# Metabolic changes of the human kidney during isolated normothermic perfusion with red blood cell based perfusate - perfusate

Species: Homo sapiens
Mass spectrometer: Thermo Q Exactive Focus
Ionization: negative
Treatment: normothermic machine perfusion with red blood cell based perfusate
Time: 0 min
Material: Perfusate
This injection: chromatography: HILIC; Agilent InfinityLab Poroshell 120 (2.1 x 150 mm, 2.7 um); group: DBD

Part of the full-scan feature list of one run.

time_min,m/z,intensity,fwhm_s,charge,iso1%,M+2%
13.81,445.033,4.9e4,14,-,-,-
13.82,174.895,2.4e5,10,-,-,-
13.82,125.900,4.1e4,4,-,-,-
13.82,407.839,3.6e4,6,-,-,-
13.82,463.044,1.4e5,166,-,-,-
13.85,175.019,2.4e5,9,-,-,-
13.85,78.958,2.6e5,2,-,-,-
13.85,174.899,5.5e4,6,-,-,-
13.86,119.000,5.4e4,38,-,-,-
13.87,78.958,2.3e5,4,-,-,-
13.87,96.977,6.5e4,6,-,-,-
13.87,84.009,6.1e4,19,-,-,-
13.87,76.970,5.4e4,10,-,-,-
13.89,175.022,6.0e4,4,-,-,-
13.89,174.891,5.3e4,4,-,-,-
13.89,119.001,3.7e4,2,-,-,-
13.92,125.900,4.2e4,7,-,-,-
13.92,172.088,3.1e4,27,-,-,-
13.92,191.055,3.1e4,14,-,-,-
13.93,78.958,2.5e5,7,-,-,-
13.93,92.034,2.0e5,94,-,-,-
13.93,119.070,5.2e4,20,-,-,-
13.93,175.017,2.3e5,11,-,-,-
13.94,76.970,6.2e4,7,-,-,-
13.94,111.000,5.9e4,77,-,-,-
13.94,103.003,6.7e4,34,-,-,-
13.94,96.977,6.4e4,3,-,-,-
13.97,216.853,1.9e5,5,-,-,-
13.97,217.853,4.8e4,5,-,-,-
13.97,125.900,4.1e4,3,-,-,-
13.97,187.098,3.1e4,39,-,-,-
13.98,294.831,4.3e4,5,-,-,-
13.99,78.958,2.6e5,6,-,-,-
13.99,175.006,5.4e4,3,-,-,-
13.99,125.900,3.8e4,3,-,-,-
13.99,151.061,3.7e4,8,-,-,-
14.01,125.900,4.9e4,5,-,-,-
14.01,174.892,1.4e5,3,-,-,-
14.02,174.895,2.3e5,7,-,-,-
14.03,174.907,4.6e4,14,-,-,-
14.03,96.977,7.6e4,11,-,-,-
14.04,78.958,2.4e5,4,-,-,-
14.06,76.970,4.9e4,3,-,-,-
14.09,185.154,3.4e4,293,-,-,-
14.10,175.005,4.2e4,6,-,-,-
14.10,201.412,3.5e4,18,-,-,-
14.11,175.019,2.2e5,12,-,-,-
14.11,141.062,3.2e4,39,-,-,-
14.11,115.007,2.4e5,75,-,-,-
14.15,174.895,2.2e5,3,-,-,-
14.15,88.988,1.9e5,87,-,-,-
14.16,78.958,2.3e5,10,-,-,-
14.17,122.025,3.2e4,24,-,-,-
14.17,174.893,2.2e5,2,-,-,-
14.18,125.900,4.5e4,12,-,-,-
14.19,78.958,1.9e5,5,-,-,-
14.20,140.986,6.7e4,33,-,-,-
14.22,76.970,5.8e4,11,-,-,-
14.23,175.017,2.0e5,4,-,-,-
14.24,78.958,2.2e5,5,-,-,-
14.24,175.005,4.6e4,6,-,-,-
14.25,96.977,6.4e4,4,-,-,-
14.26,119.069,5.0e4,8,-,-,-
14.28,174.895,2.1e5,8,-,-,-
14.28,96.977,6.3e4,3,-,-,-
14.29,78.958,1.9e5,3,-,-,-
14.31,98.967,3.9e4,4,-,-,-
14.32,78.958,2.3e5,6,-,-,-
14.32,175.019,1.9e5,4,-,-,-
14.32,125.900,4.9e4,8,-,-,-
14.33,76.970,5.5e4,4,-,-,-
14.33,174.909,3.4e4,3,-,-,-
14.35,175.017,2.1e5,3,-,-,-
14.35,174.892,1.3e5,4,-,-,-
14.36,118.999,4.4e4,2,-,-,-
14.37,287.397,3.1e4,3,-,-,-
14.38,78.958,2.3e5,3,-,-,-
14.38,119.000,5.0e4,3,-,-,-
14.39,156.894,3.1e4,9,-,-,-
14.40,78.958,2.0e5,3,-,-,-
14.40,76.970,4.6e4,2,-,-,-
14.41,96.977,6.9e4,7,-,-,-
14.42,174.893,1.7e5,2,-,-,-
14.42,76.970,5.5e4,1,-,-,-
14.44,98.967,4.3e4,7,-,-,-
14.44,78.958,2.3e5,2,-,-,-
14.45,175.019,1.9e5,1,-,-,-
14.45,119.070,4.3e4,1,-,-,-
14.45,76.970,5.2e4,4,-,-,-
14.45,115.003,3.2e4,47,-,-,-
14.46,131.071,5.8e4,310,-,-,-
14.47,119.069,5.4e4,6,-,-,-
14.47,130.060,3.3e4,14,-,-,-
14.47,78.958,2.2e5,7,-,-,-
14.47,103.003,5.9e4,248,-,-,-
14.48,174.893,1.6e5,4,-,-,-
14.48,118.999,4.3e4,4,-,-,-
14.49,175.018,2.1e5,11,-,-,-
14.50,174.908,4.1e4,8,-,-,-
14.51,125.900,4.6e4,27,-,-,-
14.51,76.970,5.1e4,2,-,-,-
14.53,96.977,7.6e4,8,-,-,-
14.54,78.958,2.1e5,5,-,-,-
14.55,136.991,6.0e4,76,-,-,-
14.56,119.000,4.7e4,6,-,-,-
14.58,85.029,5.7e4,15,-,-,-
14.59,78.958,2.3e5,7,-,-,-
14.59,174.895,2.1e5,5,-,-,-
14.60,119.000,4.9e4,2,-,-,-
14.61,294.831,2.1e5,10,1,31,9
14.61,175.018,2.0e5,4,-,-,-
14.61,217.853,2.0e5,8,-,-,-
14.61,119.069,5.1e4,4,-,-,-
14.62,214.859,9.2e4,12,-,-,-
14.62,174.899,6.4e4,6,-,-,-
14.63,218.852,4.7e4,8,-,-,-
14.64,174.893,1.8e5,2,-,-,-
14.64,76.970,5.0e4,3,-,-,-
14.67,174.899,4.6e4,4,-,-,-
14.68,175.019,1.9e5,2,-,-,-
14.68,119.070,5.1e4,2,-,-,-
14.68,276.879,1.2e5,278,-,-,-
14.69,78.958,2.3e5,11,-,-,-
14.69,272.888,2.3e5,178,-,-,-
14.69,76.970,5.8e4,5,-,-,-
14.70,196.895,1.2e5,362,-,-,-
14.70,96.977,7.6e4,32,-,-,-
14.71,196.903,3.1e4,21,-,-,-
14.73,174.894,2.0e5,7,-,-,-
14.74,175.020,1.2e5,2,-,-,-
14.75,196.903,4.1e4,14,-,-,-
14.77,174.906,4.8e4,2,-,-,-
14.77,175.018,2.0e5,3,-,-,-
14.77,256.871,1.1e5,273,-,-,-
14.78,140.986,7.1e4,43,-,-,-
14.78,156.895,3.6e4,1,-,-,-
14.79,119.001,5.4e4,2,-,-,-
14.79,117.056,3.4e4,18,-,-,-
14.81,174.893,1.8e5,2,-,-,-
14.81,78.958,2.1e5,4,-,-,-
14.81,175.019,1.9e5,3,-,-,-
14.81,125.900,4.1e4,3,-,-,-
14.81,111.001,3.7e4,2,-,-,-
14.81,274.824,3.1e4,18,-,-,-
14.83,76.970,5.6e4,6,-,-,-
14.83,156.894,3.2e4,3,-,-,-
14.84,174.894,2.0e5,4,-,-,-
14.84,119.000,5.2e4,5,-,-,-
14.84,196.903,3.9e4,7,-,-,-
14.84,78.958,2.2e5,2,-,-,-
14.86,125.900,3.5e4,2,-,-,-
14.88,78.958,2.2e5,5,-,-,-
14.88,175.020,1.2e5,3,-,-,-
14.91,118.999,4.7e4,3,-,-,-
14.92,182.997,3.0e4,23,-,-,-
14.93,196.903,4.2e4,9,-,-,-
14.93,125.900,4.0e4,8,-,-,-
14.94,76.970,5.5e4,5,-,-,-
14.94,119.000,5.2e4,6,-,-,-
14.99,175.020,1.3e5,4,-,-,-
15.00,76.970,6.1e4,5,-,-,-
15.00,174.893,1.6e5,2,-,-,-
15.02,174.899,5.4e4,6,-,-,-
15.02,125.900,3.5e4,2,-,-,-
15.02,175.018,2.0e5,3,-,-,-
15.02,119.069,5.6e4,3,-,-,-
15.03,85.029,5.5e4,49,-,-,-
15.03,130.060,3.2e4,7,-,-,-
15.04,78.959,1.7e5,7,-,-,-
15.06,80.974,1.3e5,2,-,-,-
15.06,199.957,3.1e4,34,-,-,-
15.06,125.900,3.9e4,3,-,-,-
15.09,78.958,2.2e5,10,-,-,-
15.09,130.060,3.6e4,7,-,-,-
15.10,174.892,1.5e5,3,-,-,-
15.10,174.899,3.8e4,2,-,-,-
15.11,175.019,1.7e5,3,-,-,-
15.12,96.977,6.8e4,3,-,-,-
15.12,78.958,2.0e5,7,-,-,-
15.14,174.907,3.6e4,4,-,-,-
15.15,76.970,5.9e4,2,-,-,-
15.15,174.899,4.5e4,5,-,-,-
15.16,119.070,5.6e4,10,-,-,-
15.19,76.970,5.5e4,6,-,-,-
15.19,196.903,5.0e4,14,-,-,-
15.20,175.017,1.8e5,4,-,-,-
15.20,174.893,1.5e5,3,-,-,-
15.20,174.906,3.2e4,2,-,-,-
15.20,76.979,3.1e4,5,-,-,-
15.21,78.958,2.1e5,9,-,-,-
15.23,80.974,1.3e5,184,-,-,-
15.23,196.914,4.7e4,16,-,-,-
15.25,174.895,1.9e5,38,-,-,-
15.25,96.977,8.1e4,8,-,-,-
15.25,196.903,5.0e4,5,-,-,-
15.28,174.892,1.5e5,5,-,-,-
15.28,174.899,4.6e4,5,-,-,-
15.28,125.900,4.2e4,14,-,-,-
15.28,175.019,1.8e5,5,-,-,-
15.28,76.970,5.9e4,4,-,-,-
